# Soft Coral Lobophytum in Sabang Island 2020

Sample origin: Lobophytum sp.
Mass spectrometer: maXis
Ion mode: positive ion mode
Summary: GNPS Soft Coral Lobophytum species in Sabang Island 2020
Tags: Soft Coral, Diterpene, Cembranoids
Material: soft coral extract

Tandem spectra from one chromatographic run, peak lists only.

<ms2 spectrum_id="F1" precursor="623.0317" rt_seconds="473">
<mz>289.931 331.944 393.962 413.973 415.966 455.984 475.990 477.986 540.004 541.005 558.016 563.352 621.388 623.031</mz>
<abundance>6 9 16 12 12 15 16 30 81 10 25 7 14 100</abundance>
</ms2>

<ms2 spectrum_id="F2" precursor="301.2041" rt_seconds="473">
<mz>93.037 105.039 107.055 119.056 131.059 133.074 145.076 147.092 149.072 157.077 159.093 163.089 171.093 175.090</mz>
<abundance>48 70 81 94 64 100 82 51 57 63 75 58 49 98</abundance>
</ms2>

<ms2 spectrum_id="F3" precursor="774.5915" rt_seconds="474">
<mz>104.076 132.075 184.052 185.056 186.057 428.368 456.404 771.611 772.626 774.591</mz>
<abundance>21 10 57 8 3 3 2 2 3 100</abundance>
</ms2>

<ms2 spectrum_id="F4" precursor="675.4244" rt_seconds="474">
<mz>325.129 339.183 340.187 341.197 343.216 355.178 356.184 357.193 359.209 371.175 373.189 672.395 673.408 675.423</mz>
<abundance>26 49 23 41 51 69 39 56 37 59 35 43 100 63</abundance>
</ms2>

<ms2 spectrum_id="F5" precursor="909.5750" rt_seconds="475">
<mz>390.022 441.222 459.304 460.309 473.248 501.243 502.242 849.554 850.558 851.560 905.529 906.532 907.542 909.575</mz>
<abundance>1 2 19 5 4 5 1 7 4 2 3 5 3 100</abundance>
</ms2>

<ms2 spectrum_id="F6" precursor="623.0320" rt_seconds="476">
<mz>290.915 331.944 351.952 393.964 413.971 415.968 455.983 457.981 475.989 477.986 540.004 541.007 558.016 623.032</mz>
<abundance>5 8 7 17 11 10 16 6 16 30 68 11 23 100</abundance>
</ms2>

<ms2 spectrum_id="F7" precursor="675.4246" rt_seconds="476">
<mz>231.081 339.182 340.188 341.199 343.214 355.179 356.184 357.192 359.210 371.174 373.190 672.396 673.411 675.424</mz>
<abundance>29 70 37 45 67 68 52 51 59 78 53 44 100 90</abundance>
</ms2>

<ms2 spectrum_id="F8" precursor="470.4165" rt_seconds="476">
<mz>84.995 85.998 98.952 104.075 144.077 154.986 179.122 184.052 411.342 412.341 429.267 467.333 468.307 470.416</mz>
<abundance>62 4 5 4 11 17 3 4 14 8 4 4 3 100</abundance>
</ms2>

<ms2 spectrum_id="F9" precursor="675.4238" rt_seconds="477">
<mz>231.081 339.183 341.199 343.215 355.179 356.184 357.194 359.211 371.176 373.191 529.517 672.397 673.413 675.422</mz>
<abundance>34 80 41 65 81 49 53 43 61 60 27 40 100 81</abundance>
</ms2>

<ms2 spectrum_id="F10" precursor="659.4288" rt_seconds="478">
<mz>325.205 339.183 340.188 341.199 342.204 343.215 344.220 355.178 357.193 371.174 656.401 656.573 657.413 659.429</mz>
<abundance>10 36 11 41 10 39 9 19 16 8 13 14 72 100</abundance>
</ms2>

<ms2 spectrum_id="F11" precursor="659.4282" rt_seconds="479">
<mz>325.204 339.184 340.188 341.199 342.204 343.214 344.219 355.178 357.194 373.190 656.403 656.573 657.414 659.427</mz>
<abundance>10 47 15 65 11 46 11 20 19 10 13 16 100 69</abundance>
</ms2>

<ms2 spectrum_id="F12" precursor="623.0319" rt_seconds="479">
<mz>331.945 351.950 393.963 395.962 413.971 415.966 455.982 457.974 475.990 477.986 540.004 541.009 558.015 623.032</mz>
<abundance>7 8 18 4 10 10 15 4 14 26 77 9 27 100</abundance>
</ms2>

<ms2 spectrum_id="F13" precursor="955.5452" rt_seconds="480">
<mz>307.214 491.261 653.316 654.319 655.323 679.334 705.349 706.352 793.493 794.495 955.545</mz>
<abundance>1 1 8 2 1 1 3 1 1 1 100</abundance>
</ms2>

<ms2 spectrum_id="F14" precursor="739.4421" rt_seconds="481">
<mz>184.052 185.055 489.244 491.259 739.440</mz>
<abundance>100 6 8 6 39</abundance>
</ms2>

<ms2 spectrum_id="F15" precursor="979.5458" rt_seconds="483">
<mz>184.054 405.130 515.261 659.424 677.317 678.315 679.328 705.348 706.352 707.357 817.485 818.495 979.545</mz>
<abundance>1 1 1 1 6 2 1 5 1 1 1 1 100</abundance>
</ms2>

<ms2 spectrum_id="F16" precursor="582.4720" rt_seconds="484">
<mz>84.994 95.053 121.073 123.088 137.106 144.076 147.091 157.025 165.104 239.222 257.233 267.144 268.147 582.472</mz>
<abundance>24 3 3 5 3 5 5 16 4 4 6 28 3 100</abundance>
</ms2>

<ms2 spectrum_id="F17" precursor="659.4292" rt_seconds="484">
<mz>325.201 339.184 340.190 341.199 342.201 343.215 355.179 357.195 371.177 373.189 656.399 656.570 657.413 659.428</mz>
<abundance>12 49 14 63 14 44 30 28 12 21 17 21 88 100</abundance>
</ms2>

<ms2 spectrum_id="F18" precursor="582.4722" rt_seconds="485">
<mz>81.036 84.994 95.053 123.088 137.106 144.077 147.093 157.026 165.104 239.221 257.233 267.145 268.147 582.471</mz>
<abundance>4 26 6 5 5 5 5 12 7 4 6 32 5 100</abundance>
</ms2>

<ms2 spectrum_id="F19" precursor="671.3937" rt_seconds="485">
<mz>262.239 311.149 325.130 339.182 341.196 355.179 356.184 357.194 371.174 528.512 529.517 546.522 547.526 671.395</mz>
<abundance>50 29 100 34 29 43 25 24 60 67 25 74 30 46</abundance>
</ms2>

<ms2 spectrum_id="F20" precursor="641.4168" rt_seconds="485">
<mz>262.241 264.255 280.251 338.175 339.181 355.179 357.195 500.480 502.495 518.491 520.505 638.403 639.406 641.418</mz>
<abundance>8 10 7 26 16 7 11 13 15 11 14 15 31 100</abundance>
</ms2>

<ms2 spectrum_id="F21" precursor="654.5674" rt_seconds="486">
<mz>84.995 144.076 339.185 339.244 340.245 341.198 342.203 355.181 356.184 357.194 371.174 398.321 652.551 654.568</mz>
<abundance>17 4 13 14 6 25 5 13 4 5 8 4 4 100</abundance>
</ms2>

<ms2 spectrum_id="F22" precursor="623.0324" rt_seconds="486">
<mz>289.930 331.945 351.953 393.963 413.970 415.967 455.982 457.978 475.991 477.986 540.003 541.007 558.016 623.031</mz>
<abundance>6 11 7 17 10 10 15 5 20 28 79 10 24 100</abundance>
</ms2>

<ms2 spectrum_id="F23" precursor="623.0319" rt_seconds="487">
<mz>309.207 331.945 351.951 393.964 413.971 415.967 455.983 457.981 475.990 477.986 540.004 541.004 558.016 623.031</mz>
<abundance>5 9 6 17 10 10 16 5 18 32 79 11 30 100</abundance>
</ms2>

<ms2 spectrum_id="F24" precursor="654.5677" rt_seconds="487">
<mz>84.994 144.074 237.204 239.220 310.180 339.184 339.243 340.186 341.199 343.216 355.178 357.195 371.176 654.567</mz>
<abundance>14 4 3 4 7 20 15 5 22 4 16 7 6 100</abundance>
</ms2>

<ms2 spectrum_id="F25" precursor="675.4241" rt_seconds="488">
<mz>339.183 341.197 343.213 355.179 356.185 357.194 359.211 371.174 373.190 529.515 547.525 672.393 673.413 675.424</mz>
<abundance>50 42 53 57 31 44 42 63 41 40 45 36 100 88</abundance>
</ms2>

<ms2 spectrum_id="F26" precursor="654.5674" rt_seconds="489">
<mz>84.994 135.091 237.207 337.165 339.183 339.244 340.187 340.249 341.199 342.201 355.178 357.194 373.191 654.567</mz>
<abundance>15 4 4 4 33 13 5 4 19 4 13 8 4 100</abundance>
</ms2>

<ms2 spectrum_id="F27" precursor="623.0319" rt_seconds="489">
<mz>331.944 337.169 338.172 393.964 413.972 415.968 455.983 457.979 475.991 477.986 540.004 541.005 558.015 623.032</mz>
<abundance>7 5 6 14 8 12 14 5 17 30 75 7 22 100</abundance>
</ms2>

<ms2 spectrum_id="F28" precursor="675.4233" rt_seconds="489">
<mz>339.184 341.197 355.180 356.185 357.193 359.208 371.176 373.188 529.515 547.524 587.334 672.398 673.409 675.429</mz>
<abundance>48 46 61 70 47 31 41 30 47 47 47 47 100 90</abundance>
</ms2>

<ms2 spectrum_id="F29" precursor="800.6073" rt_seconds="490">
<mz>104.076 105.079 132.075 133.076 178.086 184.052 185.056 333.232 472.358 797.627 800.607</mz>
<abundance>20 1 8 1 2 16 2 2 1 1 100</abundance>
</ms2>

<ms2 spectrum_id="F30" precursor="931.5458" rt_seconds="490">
<mz>184.054 566.550 567.554 612.518 655.332 656.335 679.333 680.332 765.465 927.568 927.718 928.719 929.585 931.544</mz>
<abundance>2 3 1 2 5 2 7 2 2 1 1 1 1 100</abundance>
</ms2>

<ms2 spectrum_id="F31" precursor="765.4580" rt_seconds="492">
<mz>184.052 489.242 517.276 765.457</mz>
<abundance>100 8 7 55</abundance>
</ms2>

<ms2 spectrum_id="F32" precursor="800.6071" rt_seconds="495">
<mz>86.062 104.076 105.079 132.075 178.086 184.052 185.056 333.231 472.360 544.362 797.626 800.607</mz>
<abundance>1 19 1 8 2 15 2 1 1 1 1 100</abundance>
</ms2>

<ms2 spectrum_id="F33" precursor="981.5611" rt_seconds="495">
<mz>163.087 184.052 333.231 355.179 679.334 680.341 705.346 731.363 819.507 820.518 977.640 979.559 979.639 981.561</mz>
<abundance>1 1 1 1 6 2 2 1 1 1 1 1 1 100</abundance>
</ms2>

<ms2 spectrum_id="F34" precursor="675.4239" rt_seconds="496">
<mz>339.182 341.200 355.179 356.185 357.195 371.175 373.190 529.511 547.302 547.527 548.303 672.400 673.411 675.427</mz>
<abundance>30 29 60 23 34 41 33 28 50 32 17 22 75 100</abundance>
</ms2>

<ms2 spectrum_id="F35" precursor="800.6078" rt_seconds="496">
<mz>86.062 104.076 105.080 132.075 178.086 184.052 185.056 472.361 544.360 797.628 800.607</mz>
<abundance>1 18 1 9 1 14 2 1 1 1 100</abundance>
</ms2>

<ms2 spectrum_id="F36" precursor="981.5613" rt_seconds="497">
<mz>307.215 339.183 653.316 654.325 679.330 680.339 705.356 731.362 732.368 819.508 820.511 979.582 979.654 981.561</mz>
<abundance>1 1 3 1 2 1 1 3 1 1 1 1 1 100</abundance>
</ms2>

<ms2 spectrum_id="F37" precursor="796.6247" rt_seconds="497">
<mz>104.076 132.075 184.052 185.055 796.623</mz>
<abundance>30 13 100 6 8</abundance>
</ms2>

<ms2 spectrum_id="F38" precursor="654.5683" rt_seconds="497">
<mz>84.994 237.204 337.168 339.184 339.243 340.187 340.248 341.199 355.180 356.185 357.195 371.174 373.194 654.568</mz>
<abundance>15 4 4 31 12 4 4 15 15 4 7 6 3 100</abundance>
</ms2>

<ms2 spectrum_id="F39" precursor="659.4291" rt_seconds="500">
<mz>339.184 340.188 341.198 343.181 343.213 355.180 356.184 357.195 371.175 373.191 656.419 656.574 657.413 659.429</mz>
<abundance>10 4 14 5 5 14 4 8 11 4 8 6 27 100</abundance>
</ms2>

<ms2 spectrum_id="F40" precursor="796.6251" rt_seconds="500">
<mz>104.076 132.075 184.052 185.056 796.624</mz>
<abundance>27 11 100 6 7</abundance>
</ms2>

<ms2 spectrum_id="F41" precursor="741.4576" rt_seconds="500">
<mz>184.052 185.055 307.216 491.258 492.262 738.558 741.457</mz>
<abundance>54 3 3 26 7 2 100</abundance>
</ms2>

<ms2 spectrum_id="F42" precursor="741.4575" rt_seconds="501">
<mz>104.076 184.052 185.056 307.215 491.259 492.261 738.557 741.457</mz>
<abundance>3 73 4 5 28 7 3 100</abundance>
</ms2>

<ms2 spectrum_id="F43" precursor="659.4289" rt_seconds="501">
<mz>339.184 340.186 341.200 343.179 343.214 355.180 357.194 371.176 373.190 638.409 656.415 656.570 657.414 659.429</mz>
<abundance>7 3 11 3 3 7 7 4 3 2 5 3 16 100</abundance>
</ms2>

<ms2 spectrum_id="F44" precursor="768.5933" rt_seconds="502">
<mz>184.052 185.054 515.260 765.458 766.462 768.593</mz>
<abundance>100 5 4 28 15 7</abundance>
</ms2>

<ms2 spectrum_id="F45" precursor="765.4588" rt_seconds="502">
<mz>184.052 491.257 515.258 763.500 765.458</mz>
<abundance>100 5 5 10 35</abundance>
</ms2>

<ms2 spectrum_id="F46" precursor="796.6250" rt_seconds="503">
<mz>104.076 132.075 184.052 185.056 796.624</mz>
<abundance>24 10 100 6 9</abundance>
</ms2>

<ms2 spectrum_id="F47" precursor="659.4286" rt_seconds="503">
<mz>339.185 341.198 343.181 343.213 355.179 356.183 357.194 358.199 371.175 373.190 656.415 656.572 657.414 659.428</mz>
<abundance>33 36 14 12 29 12 31 10 24 12 16 14 93 100</abundance>
</ms2>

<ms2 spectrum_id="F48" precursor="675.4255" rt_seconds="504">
<mz>339.182 341.200 343.214 355.180 356.185 357.192 371.176 373.190 389.187 529.513 657.416 672.408 673.412 675.426</mz>
<abundance>19 18 11 19 11 13 17 13 19 13 14 11 29 100</abundance>
</ms2>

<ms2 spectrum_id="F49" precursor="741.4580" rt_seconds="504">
<mz>184.052 185.055 489.242 490.246 493.275 494.276 741.458</mz>
<abundance>93 5 19 5 13 4 100</abundance>
</ms2>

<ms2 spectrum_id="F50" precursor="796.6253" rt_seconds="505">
<mz>104.076 132.075 184.052 185.056 793.480 796.624</mz>
<abundance>23 10 100 6 5 7</abundance>
</ms2>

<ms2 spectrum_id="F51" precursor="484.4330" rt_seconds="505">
<mz>84.994 85.997 123.087 144.076 425.355 426.364 484.432</mz>
<abundance>53 4 3 13 11 3 100</abundance>
</ms2>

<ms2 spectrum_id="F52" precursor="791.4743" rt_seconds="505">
<mz>184.052 489.242 490.245 543.291 544.297 731.503 788.603 791.474</mz>
<abundance>55 19 6 8 3 3 2 100</abundance>
</ms2>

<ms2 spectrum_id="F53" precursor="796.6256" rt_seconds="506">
<mz>104.076 132.075 184.052 185.056 796.625</mz>
<abundance>22 9 100 6 8</abundance>
</ms2>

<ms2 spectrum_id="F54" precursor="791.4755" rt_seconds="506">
<mz>184.052 489.242 543.289 788.607 789.602 791.474</mz>
<abundance>100 12 6 4 4 57</abundance>
</ms2>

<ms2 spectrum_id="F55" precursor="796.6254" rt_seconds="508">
<mz>104.076 132.075 184.052 185.055 796.625</mz>
<abundance>17 8 100 6 8</abundance>
</ms2>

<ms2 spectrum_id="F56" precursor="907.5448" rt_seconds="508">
<mz>104.076 313.261 314.268 651.299 652.306 659.363 660.366 661.372 698.426 699.438 745.484 904.603 905.593 907.544</mz>
<abundance>1 1 1 2 1 6 2 1 1 1 1 1 1 100</abundance>
</ms2>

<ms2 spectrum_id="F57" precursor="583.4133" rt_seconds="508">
<mz>107.056 119.057 133.074 143.061 145.077 157.077 171.094 173.111 183.096 185.112 199.128 209.113 275.167 355.178</mz>
<abundance>58 100 63 80 68 91 79 86 88 71 68 93 60 88</abundance>
</ms2>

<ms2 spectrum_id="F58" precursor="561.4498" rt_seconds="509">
<mz>95.053 105.039 121.073 131.058 133.075 147.091 171.095 203.160 213.146 231.157 239.222 305.199 313.263 314.266</mz>
<abundance>6 5 9 6 24 17 9 6 28 33 7 22 100 17</abundance>
</ms2>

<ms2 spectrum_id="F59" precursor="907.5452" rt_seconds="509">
<mz>104.076 313.263 651.301 652.303 659.362 660.369 661.365 698.428 699.437 745.490 767.476 904.605 905.595 907.544</mz>
<abundance>1 1 3 1 7 2 1 1 1 2 1 1 1 100</abundance>
</ms2>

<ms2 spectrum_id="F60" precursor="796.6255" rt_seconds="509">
<mz>104.076 132.075 184.052 185.056 796.626</mz>
<abundance>12 5 100 6 8</abundance>
</ms2>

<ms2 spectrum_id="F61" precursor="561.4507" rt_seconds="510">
<mz>95.053 121.073 131.059 133.075 135.091 147.093 203.160 213.145 214.152 231.156 232.161 305.198 313.263 314.265</mz>
<abundance>11 9 9 21 9 22 12 30 9 20 9 18 100 15</abundance>
</ms2>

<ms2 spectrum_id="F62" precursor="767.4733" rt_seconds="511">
<mz>184.052 185.055 333.233 491.259 492.262 517.275 518.279 767.474</mz>
<abundance>37 2 2 17 5 12 4 100</abundance>
</ms2>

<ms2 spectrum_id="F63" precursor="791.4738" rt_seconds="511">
<mz>104.076 184.052 515.259 516.264 517.274 518.278 791.474</mz>
<abundance>3 61 14 4 13 4 100</abundance>
</ms2>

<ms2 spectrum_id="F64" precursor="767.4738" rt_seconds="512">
<mz>184.052 185.055 491.259 492.262 517.275 518.279 767.473</mz>
<abundance>80 4 17 5 12 4 100</abundance>
</ms2>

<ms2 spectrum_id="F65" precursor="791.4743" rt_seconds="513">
<mz>184.052 515.259 517.275 791.474</mz>
<abundance>100 11 11 70</abundance>
</ms2>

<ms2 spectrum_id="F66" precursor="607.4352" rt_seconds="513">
<mz>133.074 147.091 149.107 159.093 161.108 163.126 169.077 173.111 185.111 213.146 333.232 355.179 605.392 605.432</mz>
<abundance>82 69 60 99 83 62 57 66 62 67 100 72 78 59</abundance>
</ms2>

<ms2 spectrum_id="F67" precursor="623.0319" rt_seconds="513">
<mz>289.931 331.944 351.951 355.180 393.963 413.972 415.966 455.983 475.991 477.985 540.003 541.008 558.013 623.032</mz>
<abundance>5 10 5 12 15 10 11 13 16 29 88 9 22 100</abundance>
</ms2>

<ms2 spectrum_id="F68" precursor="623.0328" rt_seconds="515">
<mz>289.929 331.942 351.951 355.179 393.964 413.973 415.965 455.984 475.990 477.985 540.004 541.007 558.015 623.031</mz>
<abundance>6 9 6 6 17 11 9 13 15 30 75 11 20 100</abundance>
</ms2>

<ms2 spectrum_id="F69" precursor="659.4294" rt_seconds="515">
<mz>339.184 341.199 342.204 343.215 353.162 355.179 356.186 357.194 371.174 372.180 656.400 656.571 657.413 659.431</mz>
<abundance>53 44 14 20 23 50 29 41 43 27 38 13 93 100</abundance>
</ms2>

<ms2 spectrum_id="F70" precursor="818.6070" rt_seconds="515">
<mz>146.957 184.052 613.556 635.538 636.543 759.534 760.536 761.537 763.515 814.619 815.622 816.539 816.630 818.607</mz>
<abundance>33 81 16 34 15 100 52 13 21 12 32 8 12 78</abundance>
</ms2>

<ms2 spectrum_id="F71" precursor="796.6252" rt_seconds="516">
<mz>104.076 184.052 185.056 796.625</mz>
<abundance>7 100 6 7</abundance>
</ms2>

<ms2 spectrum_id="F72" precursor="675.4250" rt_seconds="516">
<mz>163.051 175.089 232.126 339.182 340.192 343.180 355.179 356.183 357.193 371.174 449.262 450.268 673.417 675.425</mz>
<abundance>10 11 27 13 15 12 100 29 14 21 29 9 20 48</abundance>
</ms2>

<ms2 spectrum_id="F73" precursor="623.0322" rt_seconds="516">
<mz>331.943 351.951 355.179 393.963 413.969 415.967 455.981 457.977 475.989 477.986 540.003 541.007 558.012 623.031</mz>
<abundance>8 6 6 14 11 9 15 6 15 32 79 7 23 100</abundance>
</ms2>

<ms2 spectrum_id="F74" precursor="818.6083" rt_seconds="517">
<mz>146.957 184.052 420.339 613.556 614.560 635.540 636.541 759.533 760.536 761.538 763.518 815.625 816.620 818.608</mz>
<abundance>21 59 8 13 9 26 14 100 50 13 9 21 12 62</abundance>
</ms2>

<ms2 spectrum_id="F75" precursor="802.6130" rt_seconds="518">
<mz>104.076 132.075 184.053 800.607 802.614</mz>
<abundance>17 7 7 100 14</abundance>
</ms2>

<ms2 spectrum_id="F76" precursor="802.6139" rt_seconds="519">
<mz>104.076 132.075 184.052 800.607 802.614</mz>
<abundance>16 7 8 100 15</abundance>
</ms2>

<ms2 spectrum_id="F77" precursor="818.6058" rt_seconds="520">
<mz>146.957 184.052 603.499 613.558 614.557 635.535 636.542 759.532 760.535 761.536 763.516 815.628 816.608 818.607</mz>
<abundance>29 55 14 18 10 31 15 100 47 10 12 17 10 67</abundance>
</ms2>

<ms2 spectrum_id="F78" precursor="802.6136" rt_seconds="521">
<mz>104.076 132.075 184.052 800.608 802.614</mz>
<abundance>17 8 7 100 15</abundance>
</ms2>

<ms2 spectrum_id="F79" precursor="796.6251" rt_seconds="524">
<mz>184.052 185.056 793.489 794.493 796.625</mz>
<abundance>100 6 11 6 9</abundance>
</ms2>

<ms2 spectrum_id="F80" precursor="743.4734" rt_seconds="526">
<mz>184.052 185.056 743.473</mz>
<abundance>100 6 33</abundance>
</ms2>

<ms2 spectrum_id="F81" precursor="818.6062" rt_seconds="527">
<mz>146.956 184.052 613.559 614.558 635.539 636.541 757.517 759.533 760.536 761.539 763.511 815.624 816.599 818.607</mz>
<abundance>30 43 12 8 30 12 6 100 53 13 8 6 15 79</abundance>
</ms2>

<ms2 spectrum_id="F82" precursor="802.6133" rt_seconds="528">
<mz>104.076 132.075 184.052 800.607 802.615</mz>
<abundance>16 7 10 100 14</abundance>
</ms2>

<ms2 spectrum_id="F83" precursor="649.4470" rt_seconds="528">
<mz>159.093 203.161 285.174 295.153 313.169 331.182 343.216 359.209 503.493 521.505 522.520 646.421 647.430 649.438</mz>
<abundance>11 12 20 12 26 21 13 16 17 17 35 42 100 19</abundance>
</ms2>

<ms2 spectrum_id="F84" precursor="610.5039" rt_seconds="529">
<mz>84.994 95.054 109.071 144.075 151.124 175.126 193.139 257.234 295.179 296.181 354.256 355.178 607.396 610.504</mz>
<abundance>11 6 4 4 9 6 8 3 17 4 3 5 3 100</abundance>
</ms2>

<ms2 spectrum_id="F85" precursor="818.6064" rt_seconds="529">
<mz>146.956 184.052 613.557 614.559 635.538 636.542 757.517 759.533 760.536 761.541 763.511 798.592 816.601 818.608</mz>
<abundance>26 46 13 7 33 16 12 100 53 13 8 9 21 69</abundance>
</ms2>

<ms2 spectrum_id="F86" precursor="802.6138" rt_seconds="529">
<mz>104.076 132.075 184.052 800.607 802.614</mz>
<abundance>17 7 10 100 14</abundance>
</ms2>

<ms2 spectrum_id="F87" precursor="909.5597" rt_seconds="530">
<mz>184.053 313.262 347.086 653.316 654.318 659.362 660.367 661.367 747.503 748.510 909.560</mz>
<abundance>1 1 1 3 1 7 2 1 1 1 100</abundance>
</ms2>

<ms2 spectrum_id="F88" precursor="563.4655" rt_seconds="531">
<mz>93.037 95.053 109.070 135.090 147.092 149.108 159.093 215.161 233.174 239.222 257.233 307.214 313.263 314.266</mz>
<abundance>4 4 5 14 5 12 5 19 17 4 5 19 100 23</abundance>
</ms2>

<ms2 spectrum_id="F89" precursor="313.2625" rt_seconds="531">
<mz>91.021 95.054 107.056 109.072 116.077 145.036 157.078 159.055 159.092 161.072 169.078 171.093 185.076 313.264</mz>
<abundance>71 72 100 50 49 58 47 53 76 67 49 52 60 84</abundance>
</ms2>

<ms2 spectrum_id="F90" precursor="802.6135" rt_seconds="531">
<mz>104.076 132.075 184.052 800.607 802.614</mz>
<abundance>16 7 11 100 15</abundance>
</ms2>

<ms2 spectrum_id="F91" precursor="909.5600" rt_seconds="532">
<mz>104.075 184.053 313.262 314.268 339.184 653.319 654.324 659.360 660.370 747.501 892.631 893.636 906.766 909.559</mz>
<abundance>3 3 1 1 2 3 1 7 2 2 4 3 2 100</abundance>
</ms2>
